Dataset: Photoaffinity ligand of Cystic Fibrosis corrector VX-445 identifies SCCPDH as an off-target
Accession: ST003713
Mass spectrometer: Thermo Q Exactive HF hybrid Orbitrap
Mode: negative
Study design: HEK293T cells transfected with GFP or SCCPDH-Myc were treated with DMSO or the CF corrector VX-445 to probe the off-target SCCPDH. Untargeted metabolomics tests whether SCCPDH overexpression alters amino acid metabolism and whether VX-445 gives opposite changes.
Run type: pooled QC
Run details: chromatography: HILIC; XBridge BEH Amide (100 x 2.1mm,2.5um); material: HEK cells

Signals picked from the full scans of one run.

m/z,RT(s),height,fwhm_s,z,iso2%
382.998,90,4.2e4,7,-,-
412.989,90,4.1e4,4,-,-
443.016,90,3.6e4,21,-,-
350.990,90,3.2e4,21,-,-
522.284,90,3.0e4,4,-,-
307.112,90,8.0e4,4,1,-
394.998,90,5.1e4,5,-,-
226.987,90,2.9e4,4,-,-
345.000,90,2.9e4,22,-,-
597.305,90,5.8e4,4,-,-
571.289,91,3.1e4,3,-,-
201.076,91,7.0e4,19,-,-
127.000,91,3.3e4,8,-,-
96.970,92,3.1e4,10,-,-
165.019,92,1.3e5,12,-,-
145.086,92,3.5e4,14,-,-
102.948,92,3.3e4,22,-,-
240.911,93,3.6e4,7,-,-
106.041,93,9.5e4,1,-,-
116.928,94,1.8e5,2,-,-
121.029,94,5.1e4,12,-,-
162.838,94,8.8e4,5,-,-
160.841,94,8.6e4,6,-,-
164.835,95,3.1e4,5,-,-
143.071,96,9.9e4,8,-,-
157.050,96,3.9e4,6,-,-
106.040,97,1.4e5,1,-,-
131.070,98,1.8e5,2,-,-
241.989,100,3.3e4,4,-,-
501.037,100,3.2e4,16,-,-
101.024,100,1.9e5,4,-,-
830.594,101,7.9e4,12,1,-
165.055,101,4.0e4,5,-,-
742.541,101,7.3e4,8,1,-
437.023,101,4.9e4,38,-,-
700.530,101,4.2e4,7,1,-
463.003,101,3.3e4,29,-,-
144.923,101,3.2e4,22,-,-
257.005,101,3.0e4,24,-,-
245.102,102,1.7e5,5,-,-
164.035,102,7.5e4,6,-,-
387.026,102,4.9e4,29,-,-
365.005,102,3.8e4,36,-,-
804.578,103,1.9e5,11,1,17
185.962,103,3.2e4,3,-,-
369.035,103,2.9e4,22,-,-
716.525,103,8.2e4,6,1,-
832.607,103,3.3e4,9,1,-
445.012,103,3.3e4,26,-,-
223.020,103,3.3e4,15,-,-
305.023,103,4.2e4,27,-,-
172.097,103,3.8e4,5,-,-
73.029,103,1.1e5,4,-,-
797.606,103,7.8e4,9,-,-
790.598,103,3.8e4,12,1,-
419.032,103,3.6e4,21,-,-
71.014,104,3.4e4,7,-,-
289.011,104,4.0e4,31,-,-
106.041,104,1.3e5,1,-,-
134.046,104,7.7e4,35,-,-
203.092,104,4.1e4,5,-,-
380.999,104,3.1e4,36,-,-
231.081,105,5.5e4,4,-,-
215.092,105,4.6e4,6,-,-
333.018,105,4.5e4,34,-,-
403.021,105,3.6e4,17,-,-
162.998,105,3.5e4,21,-,-
395.015,105,3.0e4,38,-,-
187.061,105,1.6e5,6,1,-
341.004,105,8.7e4,57,-,-
276.992,105,5.3e4,41,-,-
383.015,105,5.1e4,25,-,-
243.078,105,4.6e4,9,-,-
744.556,105,4.3e4,8,1,-
154.992,105,3.8e4,55,-,-
321.017,105,3.7e4,24,-,-
391.289,105,3.4e4,3,-,-
268.985,105,3.3e4,14,-,-
449.024,105,3.2e4,25,-,-
129.019,105,8.8e4,8,-,-
323.013,105,8.3e4,56,-,-
199.007,105,5.8e4,4,-,-
87.045,105,5.5e4,5,-,-
487.021,105,4.7e4,59,-,-
219.087,105,4.4e4,5,-,-
418.997,105,4.2e4,18,-,-
125.060,105,4.2e4,4,-,-
467.014,105,3.7e4,15,-,-
301.012,105,3.6e4,26,-,-
331.002,105,3.5e4,16,-,-
202.993,105,3.3e4,18,-,-
489.019,105,2.9e4,13,-,-
83.025,106,1.8e5,5,-,-
146.057,106,8.0e4,6,-,-
336.993,106,4.9e4,22,-,-
337.029,106,4.5e4,18,-,-
353.004,106,4.0e4,35,-,-
243.087,106,3.4e4,5,-,-
251.131,106,3.4e4,4,-,-
529.031,106,2.9e4,17,-,-
287.013,106,2.9e4,13,-,-
171.011,106,1.1e5,3,-,-
115.003,106,9.5e4,7,-,-
553.213,106,8.7e4,4,-,-
202.087,106,7.9e4,4,-,-
273.017,106,5.9e4,22,-,-
231.087,106,5.1e4,3,-,-
473.005,106,4.2e4,18,-,-
782.639,106,4.1e4,5,1,-
385.011,106,3.9e4,32,-,-
439.002,106,3.9e4,16,-,-
273.098,106,3.8e4,6,-,-
403.002,106,3.4e4,14,-,-
499.021,106,3.1e4,13,-,-
117.928,106,3.0e4,8,-,-
427.040,106,3.0e4,9,-,-
506.289,106,8.9e4,4,-,-
82.954,106,8.9e4,5,-,-
747.567,106,7.9e4,6,1,-
302.985,106,5.6e4,3,-,-
267.010,106,5.1e4,7,-,-
299.016,106,4.7e4,8,-,-
389.006,106,4.6e4,38,-,-
232.931,106,4.6e4,6,-,-
211.105,106,4.3e4,5,-,-
552.274,106,3.8e4,2,-,-
545.025,106,3.5e4,7,-,-
386.990,106,3.5e4,14,-,-
206.988,106,3.3e4,27,-,-
315.008,106,3.2e4,37,-,-
338.989,106,2.9e4,22,-,-
281.070,107,1.3e5,5,1,35
503.194,107,9.0e4,4,1,-
432.027,107,4.9e4,4,-,-
415.021,107,4.7e4,30,-,-
267.075,107,4.4e4,7,-,-
303.007,107,4.3e4,21,-,-
308.089,107,4.0e4,4,-,-
235.003,107,3.5e4,5,-,-
201.103,107,3.0e4,3,-,-
526.166,107,4.3e4,3,-,-
99.045,107,4.0e4,5,-,-
391.023,107,3.9e4,7,-,-
554.217,107,3.9e4,3,-,-
229.071,107,3.8e4,8,-,-
252.994,107,3.4e4,9,-,-
197.093,107,3.3e4,6,-,-
343.070,107,3.1e4,4,-,-
272.998,107,3.0e4,39,-,-
116.928,107,1.8e5,19,-,-
513.176,107,1.2e5,4,1,-
313.081,107,8.4e4,8,-,-
791.215,107,4.4e4,4,1,87
246.082,107,4.4e4,4,-,-
413.006,107,3.5e4,27,-,-
759.278,107,3.3e4,4,-,-
187.941,108,1.1e5,8,-,-
345.018,108,1.1e5,6,-,-
170.987,108,6.4e4,43,-,-
246.044,108,5.6e4,4,-,-
152.996,108,5.0e4,30,-,-
124.991,108,3.8e4,5,-,-
331.022,108,3.7e4,24,-,-
528.273,108,3.0e4,4,-,-
285.000,108,6.0e4,20,-,-
146.987,108,4.5e4,38,-,-
128.996,108,3.9e4,10,-,-
180.033,108,3.7e4,5,-,-
96.960,108,3.6e4,5,-,-
84.951,108,3.2e4,5,-,-
271.001,108,3.2e4,58,-,-
265.010,108,3.1e4,27,-,-
487.003,108,3.0e4,9,-,-
438.167,108,8.3e4,4,1,-
317.006,108,6.5e4,27,-,-
329.005,108,3.4e4,27,-,-
375.156,109,4.5e4,6,-,-
226.987,109,3.9e4,5,-,-
153.981,109,3.9e4,4,-,-
479.034,109,3.1e4,31,-,-
537.018,109,2.9e4,43,-,-
448.209,109,2.9e4,2,-,-
74.025,109,3.5e4,5,-,-
204.981,109,3.5e4,7,-,-
170.045,110,3.2e4,4,-,-
106.041,111,1.4e5,1,-,-
132.867,111,1.8e5,1,-,-
162.838,111,6.2e4,4,-,-
168.999,111,5.3e4,11,-,-
189.076,111,3.6e4,5,-,-
160.841,112,6.2e4,4,-,-
342.088,112,5.2e4,8,-,-
144.066,113,5.3e4,4,-,-
215.004,113,4.0e4,14,-,-
143.864,113,3.0e4,2,-,-
187.860,113,1.4e5,2,-,-
189.857,113,9.6e4,2,-,-
141.867,113,5.0e4,2,-,-
132.867,114,1.9e5,2,-,-
195.810,114,6.2e4,3,-,-
197.807,114,9.4e4,2,-,-
173.045,114,4.8e4,5,-,-
199.804,114,3.7e4,3,-,-
224.827,114,3.0e4,3,-,-
106.040,115,1.5e5,1,-,-
201.996,115,5.7e4,6,-,-
158.081,116,1.4e5,5,-,-
99.009,116,1.8e5,3,-,-
236.093,116,1.0e5,8,1,-
233.934,116,9.4e4,6,-,-
296.930,116,3.2e4,6,-,-
90.010,116,3.0e4,56,-,-
248.922,117,1.1e5,13,-,-
216.944,117,7.5e4,5,-,-
298.930,117,7.0e4,7,-,-
127.076,117,5.5e4,4,-,-
171.066,117,1.5e5,5,-,-
241.884,117,3.7e4,10,-,-
300.926,117,3.1e4,6,-,-
295.922,117,3.1e4,5,-,-
178.050,118,8.9e4,5,-,-
316.921,118,3.4e4,10,-,-
523.003,118,2.9e4,12,-,-
117.024,118,6.1e4,2,-,-
117.015,118,5.9e4,2,-,-
243.913,118,4.6e4,3,-,-
195.953,118,4.1e4,9,-,-
254.990,118,3.1e4,16,-,-
249.892,118,1.2e5,9,-,-
165.019,118,9.6e4,4,1,-
161.913,118,9.4e4,8,-,-
497.168,118,6.8e4,22,1,-
159.886,118,6.8e4,9,-,-
371.015,118,4.3e4,69,-,-
161.884,118,3.8e4,10,-,-
302.990,118,3.5e4,13,-,-
213.916,119,7.5e4,10,-,-
231.943,119,5.0e4,11,-,-
134.894,119,4.4e4,10,-,-
438.026,119,3.5e4,10,-,-
242.900,119,9.4e4,10,-,-
244.903,119,2.9e4,9,-,-
197.906,119,5.4e4,9,-,-
93.046,120,1.7e5,7,-,-
193.910,120,5.0e4,9,-,-
244.897,120,2.0e5,9,-,-
149.912,120,5.9e4,10,-,-
249.849,120,3.2e4,6,-,-
115.920,120,3.8e4,13,-,-
336.879,120,3.4e4,7,-,-
186.905,121,3.6e4,9,-,-
590.381,122,5.6e4,11,1,-
243.888,122,5.1e4,10,-,-
310.967,122,3.7e4,6,-,-
106.040,123,7.2e4,2,-,-
248.080,123,4.3e4,6,-,-
124.890,123,3.8e4,13,-,-
157.050,123,2.9e4,6,-,-
181.050,124,1.3e5,8,-,-
122.893,124,1.1e5,12,-,-
170.883,124,4.7e4,13,-,-
212.884,124,4.2e4,14,-,-
333.091,124,3.7e4,16,-,-
216.876,125,2.1e5,14,-,-
168.886,125,1.3e5,14,-,-
136.862,125,6.3e4,27,-,-
224.908,125,3.5e4,8,-,-
132.867,127,2.1e5,15,-,-
189.858,127,6.4e4,6,-,-
398.014,127,4.8e4,3,-,-
400.014,127,5.2e4,3,-,-
141.867,127,4.2e4,5,-,-
187.860,127,1.1e5,6,-,-
197.807,127,5.7e4,6,-,-
195.810,127,4.5e4,7,-,-
106.041,127,1.3e5,1,-,-
370.995,127,4.4e4,5,-,-
199.805,127,3.3e4,4,-,-
303.081,128,6.5e4,3,-,-
103.040,128,1.5e5,7,1,-
80.965,128,4.5e4,8,-,-
307.095,128,4.3e4,3,-,-
188.092,128,1.6e5,6,1,-
332.096,128,4.0e4,3,-,-
88.040,128,3.9e4,5,-,-
322.077,128,3.6e4,5,-,-
152.116,128,3.2e4,5,-,-
437.214,129,1.3e5,3,1,-
286.091,129,6.9e4,5,-,-
445.200,129,3.8e4,4,-,-
288.107,129,1.0e5,5,-,-
331.117,129,5.7e4,4,-,-
287.110,129,5.4e4,4,-,-
146.082,129,4.2e4,6,-,-
243.103,130,8.3e4,5,-,-
129.036,130,4.2e4,6,-,-
226.089,130,2.9e4,5,-,-
332.114,130,6.6e4,5,1,44
160.935,130,5.3e4,19,-,-
217.050,130,5.0e4,6,-,-
216.054,130,3.5e4,6,-,-
87.009,132,5.8e4,7,-,-
300.904,132,4.2e4,7,-,-
132.012,133,3.1e4,16,-,-
220.027,133,2.9e4,3,-,-
135.010,133,1.2e5,5,-,-
247.022,133,4.5e4,9,-,-
176.038,133,1.7e5,8,1,-
89.005,133,1.2e5,16,-,-
219.027,133,8.9e4,10,-,-
263.034,133,6.5e4,8,-,-
103.024,133,4.2e4,12,-,-
276.019,133,3.5e4,8,-,-
202.019,134,1.6e5,10,-,-
218.031,134,1.2e5,10,1,-
217.034,134,7.2e4,9,-,-
233.009,134,1.7e5,8,-,-
232.012,134,1.3e5,9,-,-
98.061,134,3.0e4,8,-,-
131.013,134,2.2e5,12,-,-
87.009,134,5.3e4,1,-,-
116.999,134,4.0e4,14,-,-
245.030,134,3.6e4,8,-,-
277.016,134,3.4e4,8,-,-
133.011,135,2.1e5,14,1,67
177.019,135,7.1e4,9,-,-
246.026,135,6.7e4,8,-,-
261.042,135,5.3e4,10,-,-
175.020,135,5.0e4,9,-,-
203.015,135,1.6e5,10,-,-
132.015,135,1.1e5,14,-,-
247.028,135,1.1e5,9,-,-
220.028,135,5.4e4,10,-,-
150.026,135,3.7e4,9,-,-
306.045,135,3.3e4,9,-,-
207.009,135,2.9e4,12,-,-
262.038,136,9.3e4,8,-,-
231.016,136,3.1e4,8,-,-
166.050,136,8.6e4,18,-,-
106.041,136,7.3e4,2,-,-
201.022,136,6.1e4,10,-,-
174.024,136,5.2e4,9,-,-
129.020,136,4.6e4,12,-,-
526.166,136,1.8e5,9,1,-
151.022,136,7.5e4,12,-,-
176.022,136,5.3e4,11,-,-
221.026,136,5.3e4,10,-,-
220.029,136,5.0e4,4,-,-
274.040,136,3.9e4,5,-,-
275.037,136,3.3e4,7,-,-
231.029,137,1.4e5,8,-,-
230.033,137,1.1e5,8,-,-
73.029,137,5.1e4,6,-,-
88.009,137,3.0e4,15,-,-
205.019,137,3.1e4,10,-,-
229.037,137,3.0e4,6,-,-
573.391,138,2.1e5,24,1,-
130.016,138,1.7e5,8,1,-
135.010,138,1.3e5,5,-,-
116.035,138,6.8e4,5,-,-
137.035,138,4.1e4,7,-,-
220.064,138,3.3e4,7,-,-
157.015,138,9.0e4,12,-,-
87.009,138,5.0e4,4,-,-
133.009,140,3.8e4,16,-,-
132.867,140,1.3e5,12,-,-
145.050,140,9.7e4,15,-,-
106.040,140,9.1e4,2,-,-
124.121,140,6.5e4,5,-,-
179.014,140,5.6e4,16,-,-
259.061,140,3.7e4,7,-,-
138.987,140,2.9e4,14,-,-
258.064,141,2.9e4,7,-,-
171.046,141,3.8e4,7,-,-
540.331,141,2.9e4,21,-,-
178.018,142,4.4e4,16,-,-
135.010,142,9.0e4,3,-,-
162.838,143,6.3e4,17,-,-
203.054,143,3.7e4,15,-,-
173.045,144,7.3e4,8,-,-
160.841,144,6.3e4,18,-,-
106.041,145,1.8e5,1,-,-
201.042,145,6.9e4,2,-,-
171.946,145,5.2e4,2,-,-
246.045,145,4.6e4,1,-,-
247.042,145,4.0e4,2,-,-
159.027,145,1.7e5,2,-,-
133.031,145,1.2e5,2,-,-
158.031,145,8.5e4,2,-,-
237.005,145,7.4e4,2,-,-
275.056,145,7.4e4,2,-,-
177.038,145,5.7e4,2,-,-
236.009,145,4.7e4,2,-,-
179.034,145,4.3e4,2,-,-
259.044,145,3.6e4,2,-,-
274.060,146,5.9e4,2,-,-
231.049,146,3.8e4,2,-,-
233.044,146,1.4e5,3,-,-
239.003,146,4.9e4,2,-,-
299.055,146,4.9e4,1,-,-
